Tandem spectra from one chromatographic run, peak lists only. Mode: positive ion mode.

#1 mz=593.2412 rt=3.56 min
# major (over 20%)
593.2423
# minor (up to 20%)
224.0801 229.1422 269.1360 305.1053 431.1886 432.1962

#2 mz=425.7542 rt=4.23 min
# major (over 20%)
89.0595 133.0851 177.1136 240.1117
# minor (up to 20%)
124.0805 221.1374

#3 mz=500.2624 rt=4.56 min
# major (over 20%)
184.0734 312.1194
# minor (up to 20%)
86.0959 104.1079 124.9989 185.0755 226.0820 256.0952 299.1099 313.1274 326.1332 368.1811 423.2369 424.2387 434.2265 451.2308 466.2635

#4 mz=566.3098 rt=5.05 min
# major (over 20%)
184.0726
# minor (up to 20%)
125.0010 185.0753 412.2069 566.3138

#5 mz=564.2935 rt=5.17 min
# major (over 20%)
198.1495 238.1802
# minor (up to 20%)
199.1535 239.1826 387.1991

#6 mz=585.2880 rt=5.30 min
# major (over 20%)
413.1795 585.2882
# minor (up to 20%)
414.1819 558.0145

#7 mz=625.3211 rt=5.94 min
# major (over 20%)
622.0296 623.0323
# minor (up to 20%)
331.9536 351.9586 393.9701 413.9755 415.9720 455.9886 475.9930 477.9883 540.0067 541.0109 558.0175 625.3208

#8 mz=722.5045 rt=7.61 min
# major (over 20%)
89.0607 133.0858 165.0874 177.1107 184.0732 247.2039 291.2337 292.2366 705.4810 722.5083
# minor (up to 20%)
87.0457 121.0633 131.0694 147.0766 175.0970 209.1182 248.2124 309.1933 317.2569 335.2592 337.2793 706.4760

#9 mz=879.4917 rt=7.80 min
# major (over 20%)
286.9903 575.5040 599.5042 879.4988
# minor (up to 20%)
184.0708 268.9806 283.0166 287.9908 305.0053 576.5049 600.5092 875.4997 877.4896

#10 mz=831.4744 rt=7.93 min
# major (over 20%)
575.5040 576.5068 831.4720
# minor (up to 20%)
95.0849 109.1013 123.1165 239.2365 263.2376 313.2744 337.2724 573.4881 574.4896 577.5111

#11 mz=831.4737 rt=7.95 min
# major (over 20%)
575.5042 576.5080 831.4734
# minor (up to 20%)
95.0866 109.1015 123.1157 137.1320 184.0737 229.1440 239.2356 263.2372 313.2724 337.2746 573.4894 574.4915 575.2276 577.5095

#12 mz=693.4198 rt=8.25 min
# major (over 20%)
693.4207
# minor (up to 20%)
95.0859 109.0978 184.0768 263.2391 337.2733 413.1833 521.3150 522.3166 597.4861 599.5059

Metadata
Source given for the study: food metagenome
MS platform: maXis
Food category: food_source_plant
Method: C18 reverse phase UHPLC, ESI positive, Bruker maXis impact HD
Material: Grain_mixtures_zoo_foods_corn_base
Setting: solid material, frozen
Extract: ethanol-water (19:1)
Title: GFOP - Food - Beverage - Data set 1
Tags: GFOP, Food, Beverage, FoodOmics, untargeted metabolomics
